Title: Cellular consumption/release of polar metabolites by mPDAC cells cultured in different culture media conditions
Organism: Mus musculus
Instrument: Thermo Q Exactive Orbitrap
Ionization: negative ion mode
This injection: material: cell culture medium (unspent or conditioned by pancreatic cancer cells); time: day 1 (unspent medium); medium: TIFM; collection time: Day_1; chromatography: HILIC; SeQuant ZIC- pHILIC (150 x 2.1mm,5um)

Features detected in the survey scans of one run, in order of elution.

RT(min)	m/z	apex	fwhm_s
8.53	73.030	2.4e4	10
8.53	337.901	2.3e4	30
8.53	277.089	2.3e4	10
8.54	273.885	3.9e4	33
8.54	406.906	3.0e4	18
8.54	137.025	2.4e4	30
8.54	139.977	2.2e4	31
8.56	136.045	5.8e4	12
8.56	184.970	5.2e4	35
8.56	160.951	2.4e4	35
8.56	186.108	2.2e4	11
8.56	385.017	2.0e4	11
8.58	120.058	4.4e4	12
8.60	181.083	2.4e5	11
8.60	179.058	8.8e4	17
8.60	236.955	6.1e4	29
8.60	192.913	5.6e4	33
8.60	286.061	5.4e4	11
8.60	361.010	4.2e4	15
8.60	175.063	3.7e4	17
8.60	233.976	2.3e4	32
8.60	489.071	2.0e4	18
8.62	184.090	5.8e4	11
8.62	172.952	5.3e4	26
8.62	356.053	5.2e4	12
8.62	308.998	4.0e4	11
8.62	423.933	3.6e4	8
8.62	190.074	3.3e4	10
8.62	320.898	3.0e4	32
8.62	326.143	3.0e4	11
8.62	98.026	2.9e4	35
8.62	290.896	2.8e4	27
8.62	485.137	2.6e4	25
8.62	339.203	2.5e4	31
8.62	434.031	2.4e4	14
8.62	242.054	2.4e4	14
8.62	364.039	2.1e4	14
8.62	218.965	1.9e4	23
8.64	135.031	2.1e5	12
8.64	313.011	6.0e4	12
8.64	339.008	4.5e4	11
8.64	237.952	3.7e4	30
8.64	182.079	3.1e4	10
8.66	277.966	5.6e4	29
8.66	350.863	3.9e4	27
8.66	194.942	3.6e4	36
8.66	423.924	3.1e4	7
8.66	285.065	2.0e4	11
8.68	164.040	2.4e5	12
8.68	312.901	5.8e4	23
8.68	421.001	4.7e4	11
8.68	274.882	3.4e4	23
8.68	113.025	3.3e4	17
8.68	358.883	3.2e4	27
8.68	94.989	3.1e4	19
8.68	137.942	2.9e4	19
8.68	398.876	2.4e4	23
8.68	124.008	2.2e4	19
8.68	340.003	2.1e4	10
8.68	390.989	2.1e4	8
8.70	102.057	2.1e5	17
8.70	272.885	1.9e5	33
8.70	338.007	1.5e5	11
8.70	234.924	9.4e4	29
8.70	111.021	3.3e4	44
8.70	149.996	2.5e4	29
8.70	179.036	2.2e4	29
8.72	78.919	1.1e5	8
8.72	166.959	7.0e4	33
8.72	135.946	6.6e4	38
8.72	115.034	6.3e4	12
8.72	106.070	4.6e4	11
8.72	414.879	2.9e4	19
8.72	276.023	2.7e4	16
8.72	171.053	2.5e4	13
8.72	293.893	2.3e4	18
8.72	415.985	2.2e4	12
8.74	80.917	2.0e5	5
8.74	233.926	1.4e5	30
8.74	313.934	1.3e5	27
8.74	370.872	6.7e4	22
8.74	173.083	5.8e4	13
8.74	296.085	4.9e4	11
8.76	94.984	1.0e5	18
8.76	292.894	9.9e4	26
8.76	311.904	7.5e4	23
8.76	172.967	4.5e4	6
8.76	314.933	2.7e4	10
8.76	220.938	2.6e4	23
8.76	389.987	2.5e4	6
8.76	206.952	2.2e4	35
8.76	138.021	2.2e4	17
8.76	297.070	2.1e4	7
8.76	172.949	2.0e4	23
8.78	188.941	1.0e5	37
8.78	169.851	7.2e4	7
8.78	212.053	6.3e4	16
8.78	182.033	5.6e4	10
8.78	162.962	4.6e4	35
8.78	167.853	4.5e4	6
8.78	120.013	4.1e4	10
8.78	166.015	4.1e4	11
8.78	293.980	4.0e4	7
8.78	294.906	3.0e4	12
8.78	222.767	2.4e4	5
8.80	122.969	7.8e4	30
8.80	298.916	6.7e4	26
8.80	228.934	6.4e4	29
8.80	340.989	5.8e4	8
8.80	187.093	5.3e4	10
8.80	233.108	5.1e4	10
8.80	258.984	3.7e4	13
8.80	204.915	2.6e4	19
8.80	865.186	2.0e4	26
8.82	238.004	2.7e5	10
8.82	236.006	2.5e5	11
8.82	94.978	8.9e4	18
8.82	216.020	4.6e4	13
8.82	132.869	4.4e4	8
8.82	260.982	4.0e4	11
8.82	180.814	3.2e4	11
8.82	284.270	2.6e4	11
8.82	269.018	2.2e4	6
8.84	135.032	6.3e4	18
8.84	146.047	4.7e4	14
8.84	248.947	3.6e4	10
8.84	94.993	2.5e4	14
8.84	267.020	2.4e4	5
8.84	127.898	2.4e4	7
8.84	297.920	2.0e4	25
8.86	408.842	6.4e4	11
8.86	178.817	6.2e4	12
8.86	214.785	5.8e4	8
8.86	246.949	3.3e4	10
8.86	176.819	3.2e4	11
8.86	179.020	3.2e4	7
8.86	90.972	2.5e4	43
8.86	199.002	2.4e4	38
8.88	256.881	2.5e5	13
8.88	331.864	1.1e5	12
8.88	312.853	8.7e4	11
8.88	410.840	8.2e4	11
8.88	216.782	6.2e4	7
8.88	212.788	3.8e4	6
8.88	223.070	3.2e4	6
8.88	218.780	2.4e4	5
8.90	174.908	1.2e5	14
8.90	94.985	8.6e4	11
8.90	314.851	7.7e4	13
8.90	261.000	5.1e4	8
8.90	213.786	4.8e4	5
8.90	94.986	3.6e4	11
8.90	215.783	3.2e4	6
8.90	180.928	3.1e4	7
8.92	176.906	1.4e5	14
8.92	172.832	1.1e5	12
8.92	168.838	1.1e5	16
8.92	255.824	8.4e4	5
8.92	214.997	7.8e4	7
8.92	171.833	6.4e4	11
8.94	169.835	1.3e5	14
8.94	251.065	9.2e4	17
8.94	174.831	6.1e4	11
8.94	136.938	4.7e4	8
8.94	159.846	3.3e4	10
8.94	216.994	2.4e4	6
8.96	194.053	2.1e5	16
8.96	269.903	7.6e4	7
8.96	181.073	7.2e4	16
8.96	161.844	4.8e4	18
8.96	85.030	2.7e4	14
8.96	294.399	2.7e4	10
8.98	289.911	1.9e5	19
8.98	170.835	1.8e5	13
8.98	270.900	1.7e5	10
8.98	164.841	1.1e5	7
8.98	208.945	9.7e4	7
8.98	208.950	7.4e4	6
8.98	346.882	6.1e4	14
8.98	293.178	5.5e4	6
8.98	177.846	4.6e4	5
8.98	136.879	3.5e4	7
9.00	150.891	1.5e5	24
9.00	198.081	1.4e5	25
9.00	167.838	1.1e5	16
9.00	131.958	9.8e4	8
9.00	423.930	7.6e4	11
9.00	523.384	5.1e4	5
9.00	464.243	4.4e4	6
9.00	271.313	4.3e4	5
9.00	275.100	4.3e4	6
9.00	140.011	3.3e4	7
9.00	348.879	2.8e4	7
9.02	260.054	2.6e5	10
9.02	114.032	2.2e5	10
9.02	219.047	1.8e5	11
9.02	74.962	1.1e5	20
9.02	252.069	1.1e5	17
9.02	201.804	1.0e5	19
9.02	96.950	9.2e4	7
9.02	685.195	8.3e4	10
9.02	259.057	8.2e4	12
9.02	865.187	7.4e4	24
9.02	201.115	7.0e4	6
9.02	242.105	5.7e4	10
9.02	254.066	5.2e4	5
9.02	184.705	4.8e4	26
9.02	191.058	3.3e4	10
9.04	351.060	1.8e5	10
9.04	158.035	1.6e5	8
9.04	285.048	1.0e5	10
9.04	245.045	8.9e4	7
9.04	210.922	8.4e4	12
9.04	353.057	7.4e4	10
9.04	162.844	7.2e4	14
9.04	166.838	5.3e4	8
9.04	152.873	4.5e4	8
9.04	194.012	4.0e4	11
9.04	88.041	3.8e4	13
9.06	311.914	2.7e5	13
9.06	390.889	1.7e5	12
9.06	159.474	7.6e4	16
9.06	212.841	7.5e4	15
9.06	159.534	6.9e4	11
9.06	440.876	6.4e4	8
9.06	294.403	6.1e4	21
9.06	85.207	5.6e4	26
9.06	668.183	5.4e4	12
9.06	213.930	5.1e4	10
9.06	227.080	5.1e4	8
9.06	167.047	4.9e4	12
9.06	232.613	4.5e4	25
9.06	206.246	4.0e4	12
9.06	687.968	3.8e4	7
9.06	167.042	3.7e4	12
9.06	74.205	3.2e4	7
9.08	336.901	2.1e5	14
9.08	290.908	1.2e5	18
9.08	234.933	1.0e5	13
9.08	220.015	1.0e5	21
9.08	137.893	8.3e4	18
9.08	271.320	6.4e4	18
9.08	257.927	4.7e4	15
9.08	74.843	3.8e4	20
9.10	276.934	2.1e5	11
9.10	152.885	2.0e5	15
9.10	392.886	1.2e5	12
9.10	157.910	8.9e4	7
9.10	132.901	8.4e4	21
9.10	266.806	8.0e4	13
9.10	334.916	7.1e4	11
9.10	174.966	6.5e4	10
9.10	340.996	6.3e4	12
9.10	138.045	5.7e4	10
9.10	245.159	5.4e4	20
9.10	316.905	5.0e4	8
9.10	88.775	4.9e4	8
9.10	117.436	4.9e4	13
9.10	154.870	4.5e4	12
9.10	152.923	3.1e4	13
9.12	70.947	2.3e5	8
9.12	160.843	2.2e5	8
9.12	254.941	1.5e5	8
9.12	74.941	1.2e5	10
9.12	197.960	1.1e5	6
9.12	88.005	8.2e4	14
9.12	253.944	8.1e4	7
9.12	350.363	7.8e4	21
9.12	434.896	7.7e4	11
9.12	275.937	7.6e4	7
9.12	208.847	7.5e4	17
9.12	121.034	6.4e4	12
9.12	138.029	6.3e4	12
9.12	236.930	5.8e4	7
9.12	232.615	5.1e4	12
9.12	88.799	4.5e4	18
9.12	75.477	4.1e4	15
9.12	86.409	3.6e4	20
9.12	384.519	3.5e4	13
9.14	258.923	2.2e5	12
9.14	268.803	1.3e5	14
9.14	251.947	9.0e4	7
9.14	159.417	8.0e4	20
9.14	155.913	7.9e4	7
9.14	335.905	6.3e4	12
9.14	164.985	6.0e4	17
9.14	173.090	5.2e4	15
9.14	115.004	4.5e4	15
9.14	227.529	4.4e4	15
9.14	73.602	4.4e4	13
9.14	360.120	4.3e4	14
9.14	121.884	4.3e4	12
9.14	81.553	3.7e4	25
9.16	159.478	1.5e5	17
9.16	246.059	1.2e5	17
9.16	210.844	1.2e5	14
9.16	270.800	9.6e4	17
9.16	118.953	8.2e4	19
9.16	159.535	7.0e4	18
9.16	121.984	6.9e4	20
9.16	92.470	6.8e4	23
9.16	315.907	5.8e4	14
9.16	256.744	5.7e4	21
9.16	115.603	5.6e4	15
9.16	136.086	5.2e4	24
9.16	82.637	4.5e4	24
9.16	85.192	4.4e4	12
9.16	89.206	4.4e4	22
9.16	395.755	4.3e4	13
9.16	81.197	3.9e4	13
9.16	72.690	3.7e4	26
9.18	119.987	2.2e5	14
9.18	96.958	1.6e5	23
9.18	136.864	1.2e5	18
9.18	159.476	1.2e5	27
9.18	637.895	1.1e5	16
9.18	523.372	7.9e4	21
9.18	138.034	6.7e4	13
9.18	188.417	6.5e4	19
9.18	250.852	6.3e4	19
9.18	168.752	5.7e4	20
9.18	97.521	5.6e4	9
9.18	85.202	5.5e4	13
9.18	237.872	5.5e4	14
9.18	152.888	5.5e4	27
9.18	206.058	5.4e4	21
9.18	287.175	5.2e4	21
9.18	197.526	5.1e4	24
9.18	128.692	4.9e4	25
9.18	436.948	4.5e4	28
9.18	94.773	4.5e4	21
9.18	133.802	4.4e4	25
9.18	115.944	4.4e4	12
9.18	125.903	4.2e4	15
9.18	221.008	4.1e4	27
9.18	166.970	4.1e4	14
9.18	79.106	3.8e4	25
9.20	134.866	2.5e5	24
9.20	318.013	2.5e5	7
9.20	96.982	2.0e5	7
9.20	150.888	1.7e5	15
9.20	396.987	1.5e5	5
9.20	325.029	1.4e5	7
9.20	162.840	1.3e5	17
9.20	98.959	1.3e5	12
9.20	154.882	8.2e4	15
9.20	523.382	8.0e4	11
9.20	159.420	7.8e4	6
9.20	234.058	6.4e4	13
9.20	329.155	6.1e4	15
9.20	216.296	5.9e4	25
9.20	586.757	5.9e4	18
9.20	384.525	5.7e4	20
9.20	72.391	5.3e4	14
9.20	74.218	5.3e4	8
9.20	192.245	5.3e4	28
9.20	301.902	5.3e4	19
9.20	97.989	5.0e4	20
9.20	85.201	4.9e4	8
9.20	205.875	4.9e4	23
9.20	138.021	4.7e4	9
9.20	144.137	4.5e4	24
9.20	74.216	4.0e4	15
9.22	135.896	2.0e5	21
9.22	260.982	1.9e5	13
9.22	273.103	1.6e5	19
9.22	166.027	1.1e5	12
9.22	98.980	8.8e4	7
9.22	289.052	6.3e4	14
9.22	668.630	6.3e4	11
9.22	218.042	6.2e4	6
9.22	340.992	6.1e4	18
9.22	98.954	5.9e4	8
9.22	74.223	5.8e4	19
9.22	115.981	5.7e4	9
9.22	165.602	5.7e4	23
9.22	149.317	5.6e4	19
9.22	158.589	5.2e4	19
9.22	301.905	4.5e4	19
9.22	137.992	4.5e4	8
9.22	162.539	4.4e4	24
9.22	312.355	4.4e4	30
9.22	294.397	4.3e4	11
9.22	469.730	4.2e4	15
9.22	176.458	4.1e4	28
9.22	82.274	3.9e4	11
9.22	74.200	3.8e4	13
9.24	222.049	1.4e5	13
9.24	252.103	1.3e5	8
9.24	88.005	7.7e4	6
9.24	129.057	4.5e4	12
9.24	411.497	3.9e4	12
9.24	85.179	3.4e4	15
9.26	258.984	1.9e5	9
9.26	170.835	1.9e5	12
9.26	295.009	1.6e5	13
9.26	168.838	1.3e5	11
9.26	423.937	1.1e5	20
9.26	403.085	5.1e4	13
9.26	225.056	4.9e4	12
